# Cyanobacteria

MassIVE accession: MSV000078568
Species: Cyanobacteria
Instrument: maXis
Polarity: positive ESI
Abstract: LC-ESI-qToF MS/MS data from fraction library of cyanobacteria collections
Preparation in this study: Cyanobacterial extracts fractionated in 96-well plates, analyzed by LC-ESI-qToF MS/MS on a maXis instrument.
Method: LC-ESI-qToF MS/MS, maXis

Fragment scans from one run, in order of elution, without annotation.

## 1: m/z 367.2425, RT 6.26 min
98.0604 53
107.0858 83
116.0710 100
121.1019 54
149.0997 35
159.1176 44
195.1148 39
207.0986 99
208.1098 52
219.1738 48
231.1195 35
268.2574 43
287.3184 37
367.2475 50

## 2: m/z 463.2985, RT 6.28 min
219.0925 4
224.1114 5
229.0833 6
231.0771 5
237.8302 4
248.0857 5
287.8213 4
337.0559 4
337.1638 6
362.1936 5
394.1801 5
403.0038 4
456.6581 5
463.3014 100

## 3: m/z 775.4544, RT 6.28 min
152.0352 8
277.2138 10
289.2316 7
290.2415 13
388.2483 8
390.2581 34
391.2683 11
392.1940 50
393.1988 11
394.1964 31
395.1928 7
406.2559 100
407.2614 27
409.2582 9

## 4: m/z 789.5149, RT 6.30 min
139.0063 6
177.1234 4
250.2579 4
331.2494 5
375.2160 6
390.2761 5
392.1909 11
393.1978 5
396.1227 5
397.2326 4
406.2575 100
407.2578 26
408.2624 6
789.5229 5

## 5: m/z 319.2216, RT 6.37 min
138.9569 4
151.1039 4
207.0945 4
225.1224 4
229.0685 5
231.1132 4
231.1776 6
240.0635 4
253.2753 4
257.1033 4
281.1133 4
289.2153 14
316.7233 4
319.2227 100

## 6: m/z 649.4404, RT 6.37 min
147.0772 3
177.1259 4
207.0992 62
208.0984 5
229.0772 5
319.2220 6
331.2310 3
335.1857 8
336.1898 3
337.2338 100
338.2373 27
353.2024 4
354.1967 4
371.0421 3

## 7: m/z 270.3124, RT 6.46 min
56.9120 7
63.8994 7
95.9855 7
98.9524 8
115.9729 6
205.1428 8
206.9054 6
209.9310 6
213.0947 6
214.1303 7
229.0742 8
229.2170 7
262.0349 7
270.3151 100

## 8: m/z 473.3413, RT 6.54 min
175.1081 9
223.1559 10
228.9039 10
267.0656 9
300.1837 9
328.0945 9
353.2014 9
362.2620 8
376.2283 9
377.2365 8
427.2274 10
428.2482 9
453.7661 9
473.3418 100

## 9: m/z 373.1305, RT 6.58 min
116.0742 9
131.0399 5
191.1869 5
219.1425 4
219.1741 7
250.2186 4
293.2089 100
294.0778 4
294.2099 21
300.8653 4
353.3771 4
370.2169 9
371.2142 9
373.1338 8

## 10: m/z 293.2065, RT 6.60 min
107.9630 4
140.9205 4
147.1328 5
149.1360 4
158.9628 4
162.9662 4
195.1022 4
197.0348 4
217.0028 4
219.1071 4
264.1559 5
269.0630 4
291.1919 13
293.2094 100

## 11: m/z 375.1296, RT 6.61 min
138.1159 7
144.1090 6
148.0540 7
189.8052 7
228.1847 6
292.8571 7
293.2076 100
294.2126 20
297.1815 9
313.9243 8
335.1510 9
373.1230 6
373.1615 8
375.1319 10

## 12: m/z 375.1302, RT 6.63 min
158.9263 6
165.0205 5
182.0226 5
186.0889 6
226.9567 5
275.1827 6
281.1343 9
293.2100 100
294.2128 18
306.1725 6
321.1201 6
372.2099 8
373.1302 10
375.1345 12

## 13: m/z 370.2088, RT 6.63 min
66.9874 8
105.0688 14
105.1055 9
125.1653 8
133.1121 13
143.0620 10
158.9289 9
231.1224 8
271.3170 8
273.1566 9
293.2095 100
333.3462 10
368.0083 10
370.2104 40

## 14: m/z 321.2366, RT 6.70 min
128.1646 6
167.0542 6
176.0574 6
187.1547 6
206.1619 6
208.1470 6
215.0458 6
249.1525 6
287.2305 6
291.8974 6
305.2497 11
319.1494 6
319.2259 29
321.2413 100

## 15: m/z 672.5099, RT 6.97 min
321.2386 14
322.2417 3
374.2660 100
375.2697 24
376.2709 5

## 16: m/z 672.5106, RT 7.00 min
139.9229 3
321.2405 16
322.2437 5
374.2662 100
375.2701 22
376.2780 9

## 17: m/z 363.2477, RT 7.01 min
122.0609 4
136.0561 3
172.8034 4
211.1239 3
214.9147 3
247.1997 5
265.1696 3
276.2173 3
294.9387 3
302.8802 3
323.0992 3
324.0479 3
361.2374 6
363.2490 100

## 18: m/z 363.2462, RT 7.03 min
109.1056 3
173.0548 3
174.9819 3
215.9548 3
226.9526 4
263.1222 3
282.0164 3
287.3044 3
292.9155 3
293.1642 3
300.6919 4
360.2313 7
361.2335 10
363.2498 100

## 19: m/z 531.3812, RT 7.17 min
136.0538 7
149.1362 9
194.9398 8
252.0546 7
294.9422 7
351.2854 9
354.0663 10
418.0137 7
421.1756 7
437.4575 7
456.3436 8
485.1120 9
511.0140 8
531.3829 100

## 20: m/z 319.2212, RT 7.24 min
164.9438 6
171.1122 6
210.8925 6
227.1337 6
228.1247 7
239.1487 12
246.1231 5
258.1545 6
258.1960 5
258.2888 6
279.1923 5
316.2137 6
317.2045 15
319.2229 100

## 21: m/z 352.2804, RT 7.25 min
116.0693 14
133.9655 11
143.0669 9
151.0429 7
167.1443 7
195.1712 12
213.0658 7
226.2168 7
237.1492 7
237.2267 7
240.1531 7
333.2882 9
335.2240 7
352.2848 100

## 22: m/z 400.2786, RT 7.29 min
105.0688 9
141.9975 9
184.1726 9
211.0630 8
214.9232 8
239.0940 9
247.0966 8
258.1095 8
268.2634 29
269.2689 22
285.1013 13
303.1190 8
398.2603 12
400.2828 100

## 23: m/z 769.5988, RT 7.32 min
290.2472 3
319.2575 3
374.0771 4
378.3118 4
400.2820 100
401.2865 34
402.2961 18
419.2919 3
765.5067 4
767.4426 3

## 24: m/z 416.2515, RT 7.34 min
119.0865 9
123.1208 10
174.0326 9
209.1130 9
251.0631 13
252.9082 9
280.2474 11
319.2125 11
320.1259 10
337.2414 25
358.1108 11
376.2977 9
377.2230 11
416.2574 100

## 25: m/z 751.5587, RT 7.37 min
142.9406 5
263.2671 8
275.8269 5
319.2148 5
324.9045 6
335.2675 5
374.2974 6
383.2245 5
392.3139 12
394.3260 8
400.2815 100
401.2882 35
402.2788 12
642.2786 5

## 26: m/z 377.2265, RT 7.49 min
122.1027 7
132.9997 6
166.1209 11
184.1352 26
251.1988 6
271.1926 9
309.1701 7
336.1831 7
357.1737 6
374.2658 14
374.3082 9
375.2534 11
375.3094 14
377.2292 100

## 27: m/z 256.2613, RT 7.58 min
95.0927 4
109.1097 5
116.0717 4
130.1211 4
135.1163 5
148.1195 4
154.8630 5
169.0694 4
189.0493 4
192.1818 4
206.9687 4
214.9964 4
230.2278 4
256.2635 100

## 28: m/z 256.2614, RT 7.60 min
116.1039 7
125.0898 7
155.8827 9
163.1519 8
167.0724 7
168.0359 7
190.0001 10
203.1327 8
206.1193 8
220.1456 8
231.0531 7
235.1339 8
236.9196 8
256.2630 100

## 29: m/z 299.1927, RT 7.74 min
125.9951 5
135.0527 5
147.1208 5
153.1268 6
171.0341 4
178.1686 4
209.0959 5
219.2120 7
220.2119 6
221.1567 4
237.2184 7
238.2238 10
243.1885 5
299.1969 100

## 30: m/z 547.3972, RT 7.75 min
154.0641 7
199.0741 6
225.2272 5
293.1789 100
294.1772 8
295.2054 6
299.1786 6
311.1887 44
312.1880 15
329.2016 15
331.2029 8
509.9931 6
545.4039 15
547.3983 26

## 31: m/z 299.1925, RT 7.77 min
128.0340 6
155.1107 8
167.1417 6
177.1604 6
200.1668 6
219.0992 6
219.2096 6
222.0750 7
226.9507 6
238.2332 14
252.0638 6
253.2184 6
287.9427 6
299.1960 100

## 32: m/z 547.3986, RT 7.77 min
276.1212 12
279.1224 12
293.1788 44
294.1801 21
311.1889 100
312.1929 35
329.1939 40
330.2042 17
410.1471 12
446.1289 13
491.9652 12
508.7754 12
545.4026 20
547.4001 47

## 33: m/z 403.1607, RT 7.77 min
135.0549 4
171.0262 4
241.1225 4
251.1419 4
293.1812 9
311.1830 15
321.1272 5
321.2388 100
322.2428 17
361.1626 5
379.1678 5
400.2781 9
401.1670 9
401.2887 8

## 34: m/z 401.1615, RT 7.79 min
191.1126 5
210.9763 5
292.3362 4
304.1317 5
321.2393 100
322.2465 28
329.2020 10
330.3224 5
332.3403 5
335.8472 5
345.9450 5
349.2437 6
399.1943 6
401.1621 12

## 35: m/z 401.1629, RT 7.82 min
134.1014 5
147.1859 6
169.0590 6
192.9578 6
194.0847 6
195.1036 5
201.0079 6
206.8713 6
247.7346 6
321.2404 100
322.2448 23
323.2486 8
344.1189 5
401.1625 6

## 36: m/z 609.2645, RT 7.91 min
258.2793 11
299.1992 10
321.2381 10
337.0962 13
352.1551 10
411.3264 9
460.4299 10
475.0733 9
477.2453 16
491.2066 9
531.2354 13
568.4443 10
607.3857 10
609.2700 100

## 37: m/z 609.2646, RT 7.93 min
365.1199 10
415.0520 11
476.2200 10
485.2074 9
503.2387 13
504.2438 14
521.2108 9
549.2499 12
559.2366 10
576.7877 10
579.1514 9
592.2636 22
606.3810 10
609.2686 100

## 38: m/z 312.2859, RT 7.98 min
175.1581 5
187.0975 6
211.2047 5
215.1363 5
250.9053 5
253.2541 98
254.2558 23
263.1089 5
269.2364 6
287.2102 5
293.1978 5
294.1835 6
310.2746 5
312.2891 100

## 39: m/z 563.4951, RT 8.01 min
158.9663 7
198.0979 6
214.1770 5
263.1272 6
289.1091 5
292.2648 11
292.9919 5
293.2450 100
294.2467 19
295.2633 6
365.0554 5
467.5376 5
530.3917 5
561.3814 13

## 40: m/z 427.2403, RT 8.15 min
127.0585 9
151.1701 10
232.0765 9
288.9209 13
295.1265 9
301.1385 17
324.7970 10
362.8721 9
385.1812 9
407.2915 12
407.6531 9
417.1996 13
425.2873 47
427.2451 100

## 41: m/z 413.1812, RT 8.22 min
213.8508 10
237.0449 10
243.1355 9
246.0614 11
253.1329 10
265.0819 8
269.1805 9
273.0262 45
274.0335 23
276.0319 10
285.1598 10
343.0084 10
343.1927 8
413.1824 100

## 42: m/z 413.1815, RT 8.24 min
156.8855 6
199.1778 6
231.1284 6
248.0855 6
254.9982 7
273.0279 39
327.8097 6
328.0908 7
341.1715 6
346.4153 6
375.2135 7
385.1790 7
411.2955 8
413.1831 100

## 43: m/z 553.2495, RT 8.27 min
183.0363 7
238.1463 8
342.8463 7
430.9336 6
441.4749 8
464.6715 7
472.3828 7
482.2139 7
506.2422 7
520.1467 7
540.4865 7
545.4999 7
550.7699 6
553.2548 100

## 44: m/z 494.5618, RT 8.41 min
66.9891 6
201.1320 6
226.9477 13
270.3182 7
288.9278 8
321.1736 6
413.1755 11
424.9719 6
428.8909 6
431.1692 6
432.8197 6
441.2408 7
491.3474 6
494.5668 100

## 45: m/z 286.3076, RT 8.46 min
103.0730 7
141.0458 7
175.9598 7
184.8828 8
227.1998 8
230.9833 7
241.1133 6
245.0604 7
258.8969 8
261.2432 8
268.2932 6
270.7012 8
284.2947 16
286.3109 100

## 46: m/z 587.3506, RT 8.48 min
112.0080 6
149.0729 6
180.0677 5
232.1402 6
272.0322 5
303.2785 6
305.1736 28
306.1729 13
364.0786 6
382.8234 6
470.8699 6
584.3455 6
585.3822 6
587.3518 100

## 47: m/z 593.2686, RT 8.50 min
293.1400 5
319.2114 6
372.8926 4
431.1720 4
460.2344 9
487.2708 4
495.5757 5
505.2461 6
533.2493 22
534.2567 11
535.2562 4
566.2664 5
590.3942 4
593.2730 100

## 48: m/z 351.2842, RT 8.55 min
144.0062 2
181.0142 2
236.8517 2
272.7547 2
287.2236 2
288.0539 2
293.1772 3
293.2807 3
310.7725 2
311.2905 7
312.3076 3
313.3038 2
333.2755 13
351.2871 100

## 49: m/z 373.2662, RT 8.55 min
134.9970 3
148.9294 3
170.9792 2
199.1664 3
263.1281 4
268.1560 2
282.2699 2
284.1522 2
293.1703 2
294.1663 3
343.2404 3
355.2387 2
371.1723 2
373.2688 100

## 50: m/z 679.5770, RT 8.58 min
292.7172 5
311.7511 5
313.2333 8
330.2679 5
348.2818 7
351.2868 100
352.2921 27
353.2961 8
357.7778 8
358.2836 7
608.4615 5
621.4825 5
677.3768 7
677.4658 13

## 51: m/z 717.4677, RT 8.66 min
109.1013 12
299.1197 11
301.2135 16
305.1252 10
317.2443 12
373.2682 10
389.2520 9
563.4438 10
590.4232 12
635.3769 10
714.4086 12
715.1598 11
715.4022 10
717.4723 100

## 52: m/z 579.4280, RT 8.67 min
121.0644 4
224.0247 4
226.1207 4
227.0795 5
251.1228 5
252.1236 5
259.2874 4
301.2103 100
302.2125 11
319.1952 7
321.2018 4
576.3365 6
577.3915 9
579.4311 75

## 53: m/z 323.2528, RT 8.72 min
112.1135 6
137.1285 7
148.1753 6
155.0415 7
186.8991 5
191.1238 9
239.0873 5
280.2342 5
290.0577 7
305.1325 7
313.7590 6
321.2249 11
321.3062 6
323.2563 100

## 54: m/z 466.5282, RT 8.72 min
201.0503 8
213.9501 9
241.9177 8
242.2955 8
243.2941 8
273.0314 10
285.2375 10
289.1838 8
291.3098 10
298.2464 10
388.8796 8
407.1835 8
427.2004 15
466.5337 100

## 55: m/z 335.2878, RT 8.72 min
239.2382 10
257.2473 15
276.2361 12
277.2339 9
285.2295 12
294.2333 10
294.7372 10
295.1939 28
303.2347 9
310.3417 10
313.1600 11
313.2037 12
331.2142 17
335.2918 100

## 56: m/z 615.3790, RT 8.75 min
149.0561 10
203.1476 10
213.1504 11
301.2125 62
302.2147 14
304.2468 14
309.2034 11
420.7243 11
488.4309 31
488.9413 27
489.4353 17
573.4196 15
613.3505 20
615.3837 100

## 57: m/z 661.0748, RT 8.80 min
243.1263 8
295.1961 11
296.1977 9
311.2871 9
333.2784 16
335.2902 100
336.2944 20
340.7894 9
349.2690 8
351.2856 77
352.2920 23
496.9378 9
575.4708 9
658.6056 13

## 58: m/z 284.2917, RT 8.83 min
116.1091 5
121.1018 5
124.0767 5
129.0901 6
139.1142 5
163.1289 5
165.0358 6
169.0460 5
195.1758 5
210.0869 5
265.2488 6
267.1794 5
275.7311 5
284.2932 100

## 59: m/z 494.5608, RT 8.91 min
156.0715 3
156.9479 3
167.0105 3
226.9567 4
228.1637 3
242.2781 4
257.1078 3
304.2567 5
305.2852 4
347.7948 3
348.2812 3
366.7076 3
492.5569 5
494.5644 100

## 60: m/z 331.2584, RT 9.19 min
59.0412 8
149.0316 8
161.7996 7
243.8965 6
276.1280 6
286.1792 7
292.8573 7
299.2300 10
301.1577 7
307.6965 6
313.2795 7
314.1749 7
317.0673 7
331.2610 100

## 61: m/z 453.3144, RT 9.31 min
122.0652 7
155.0908 6
251.1324 6
252.8804 6
327.0641 8
371.1670 8
383.2440 6
399.8188 7
413.2722 6
414.2576 6
433.2088 6
433.2419 7
447.2561 6
453.3187 100

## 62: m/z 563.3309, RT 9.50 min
158.9645 14
217.9361 7
221.1386 9
226.9477 15
289.1495 9
338.3722 7
341.2449 8
342.2125 9
358.9057 7
362.9269 20
404.1883 8
420.2581 8
541.8102 7
563.3339 100

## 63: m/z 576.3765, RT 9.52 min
184.8801 8
189.0821 9
193.1154 9
306.9428 9
339.2517 9
439.7497 11
442.8436 9
480.8252 9
510.8787 9
531.7769 10
573.8474 9
573.8948 9
574.6439 10
576.3795 100

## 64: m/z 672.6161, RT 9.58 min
230.9347 11
309.2013 28
346.2687 26
347.2680 13
368.2753 11
390.2570 100
390.4150 10
391.2614 10
406.2274 12
542.1994 9
605.4315 9
637.3397 11
669.4440 15
672.6197 31

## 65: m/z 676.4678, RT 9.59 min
136.0353 6
309.2042 14
310.2066 3
346.2701 23
351.2851 7
372.2450 7
373.2506 4
390.2614 100
391.2632 22
392.2686 6
673.6306 3
674.6334 5
676.4766 46

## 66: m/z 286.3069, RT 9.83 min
86.9339 8
122.1027 9
125.0919 10
141.0435 8
161.1295 9
185.1346 9
209.1073 7
210.8839 8
215.1773 7
215.8874 8
243.9556 8
244.1764 7
284.2914 11
286.3101 100

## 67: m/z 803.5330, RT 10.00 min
158.9600 3
301.1416 14
413.2661 100
414.2710 28
415.2711 6
495.3011 8

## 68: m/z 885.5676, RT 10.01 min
301.1314 8
302.1589 4
410.4767 4
413.2652 50
414.2714 9
415.2745 4
430.9222 5
494.5633 43
495.2991 100
495.5750 13
496.3008 22
496.5710 5
497.3049 6
885.5792 7

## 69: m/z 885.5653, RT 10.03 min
158.9678 9
226.9550 7
302.9911 6
413.2653 35
414.2625 13
471.3325 8
494.5663 74
495.2986 100
495.5677 38
496.3042 26
496.5661 12
498.8963 8
541.2968 6
885.5601 10

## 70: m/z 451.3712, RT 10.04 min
161.0940 5
162.9052 7
184.8908 6
257.2693 5
304.1629 6
363.2968 6
377.2518 6
387.2599 5
408.2560 6
413.2654 54
413.3327 11
414.2682 17
420.8134 6
451.3755 100

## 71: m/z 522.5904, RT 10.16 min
162.9078 7
270.3182 8
320.8614 8
339.2810 5
388.8559 7
389.8454 7
455.3459 10
456.8533 7
464.5096 6
481.2998 7
519.7973 6
520.5817 11
520.8415 6
522.5980 100

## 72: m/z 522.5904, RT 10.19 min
195.1036 6
223.0846 5
320.8567 6
343.2555 5
358.9248 5
388.8533 8
415.8067 5
452.1776 5
455.3433 7
482.3057 5
498.9337 7
519.3073 5
520.5744 16
522.5956 100

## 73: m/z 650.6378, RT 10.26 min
158.9660 18
226.9502 18
254.2796 12
266.2822 16
284.2951 38
285.3039 20
446.8864 9
579.4540 10
632.6382 42
633.6342 14
634.6201 14
647.4373 10
648.4474 18
650.6450 100

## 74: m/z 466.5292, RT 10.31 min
90.9731 1
182.9877 1
242.2836 2
266.8052 2
269.7195 2
297.1676 1
349.0837 1
352.8064 2
353.7998 2
412.1860 1
440.0039 2
450.7057 2
463.3007 2
466.5345 100

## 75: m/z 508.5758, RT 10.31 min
123.0368 5
175.1132 7
179.0728 7
210.1156 5
272.8533 5
277.2069 5
306.2838 5
306.8950 5
375.1748 5
377.6538 6
445.1413 5
463.3562 7
467.8256 5
508.5785 100

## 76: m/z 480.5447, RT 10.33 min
50.9521 4
242.2770 4
254.2867 4
256.3067 4
258.2886 4
262.9055 4
285.1362 5
288.9330 4
347.8020 4
426.8692 5
431.7807 4
477.3180 4
478.3143 4
480.5500 100

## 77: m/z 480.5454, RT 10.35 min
137.1306 4
195.1202 4
226.9540 9
235.1275 4
239.1702 6
257.3109 5
261.2784 4
342.8204 4
347.9729 4
411.7056 4
438.3900 4
461.3439 4
477.6792 4
480.5521 100

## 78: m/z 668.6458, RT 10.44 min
158.9610 23
201.0923 32
207.0973 26
226.9524 100
242.9205 27
252.2596 24
282.2786 22
362.9229 30
479.3574 26
530.8497 39
554.8220 27
557.2906 23
558.7904 26
637.3900 29

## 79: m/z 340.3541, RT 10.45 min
184.1880 7
209.2282 9
250.9055 9
268.2704 9
282.2803 6
284.3039 9
299.1440 6
300.2845 8
301.2130 6
305.2957 8
335.1038 9
338.3432 15
340.3559 100

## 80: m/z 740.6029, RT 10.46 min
94.0262 9
200.9543 11
226.9527 28
236.1053 9
252.8743 11
253.0665 9
306.8417 9
323.8222 8
446.3435 8
510.3121 11
579.6309 9
672.6252 100
673.6343 24
674.6331 12

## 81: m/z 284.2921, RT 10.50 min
97.9710 4
122.0564 5
135.1151 5
158.1120 4
174.8922 5
194.9674 4
215.1130 4
253.9062 4
256.9152 5
261.9126 5
263.8973 4
266.2790 4
268.3098 4
284.2941 100

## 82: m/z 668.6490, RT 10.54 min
221.0794 23
226.9513 49
227.9502 23
235.1427 23
241.1935 23
257.1448 23
272.1996 23
329.8776 28
350.7964 23
362.9273 41
430.9182 29
650.6340 40
651.6562 22
668.6591 100

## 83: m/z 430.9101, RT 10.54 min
90.9773 7
108.0850 7
154.0836 7
158.9643 21
159.9718 7
187.1492 8
189.1640 8
226.8157 8
226.9522 100
227.9604 15
252.8710 9
316.0366 7
429.2632 8
429.3367 7

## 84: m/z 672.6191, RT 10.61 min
195.0184 2
207.1002 2
226.9516 5
235.1275 3
274.2524 3
276.2005 2
290.2437 2
350.8710 2
404.2536 2
669.4557 3
669.6445 3
670.4537 3
670.6134 3
672.6267 100

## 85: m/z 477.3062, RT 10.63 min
77.9414 19
152.0743 18
198.1118 15
228.2612 18
252.8733 16
264.1688 17
283.1870 16
319.2361 15
392.7546 15
444.8098 18
445.2716 16
453.1895 16
475.3235 28
477.3124 100

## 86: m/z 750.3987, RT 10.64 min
494.5806 3
653.3112 5
693.3542 4
709.3791 100
710.3816 51
711.3796 41
712.3874 23
713.3864 8
750.3920 4

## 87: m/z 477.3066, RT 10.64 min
124.8449 34
157.0278 48
172.1238 29
226.9475 27
263.1349 27
318.6747 37
337.1497 39
338.1492 44
388.8558 30
418.3349 29
430.9295 27
475.3270 59
475.4288 30
477.3107 100

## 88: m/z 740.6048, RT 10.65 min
137.0584 9
241.1782 8
273.1627 8
289.1903 12
346.2373 65
353.8114 9
362.9328 10
381.1978 8
400.8226 8
672.6258 100
673.6213 39
674.6330 15
737.4865 11
738.4995 18

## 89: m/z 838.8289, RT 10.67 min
226.9530 100
352.7751 10
354.2607 9
362.9145 9
382.7456 9
432.9439 11
437.1782 9
485.3702 10
496.6956 9
566.8882 14
568.6812 9
702.8682 13
770.8464 10
793.1956 9

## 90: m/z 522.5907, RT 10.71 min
135.0573 4
157.1025 4
158.9665 4
184.8880 7
252.8907 6
320.8647 4
388.8529 5
456.8335 5
479.3147 6
480.3320 4
489.8221 5
519.4434 4
520.5773 15
522.5958 100

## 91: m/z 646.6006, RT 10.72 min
226.9597 23
263.1612 84
266.2792 46
284.2931 68
302.3022 24
351.3037 19
366.3775 24
388.2149 39
630.6255 19
631.6094 35
632.6346 100
633.6387 22
643.4677 21
644.4858 22
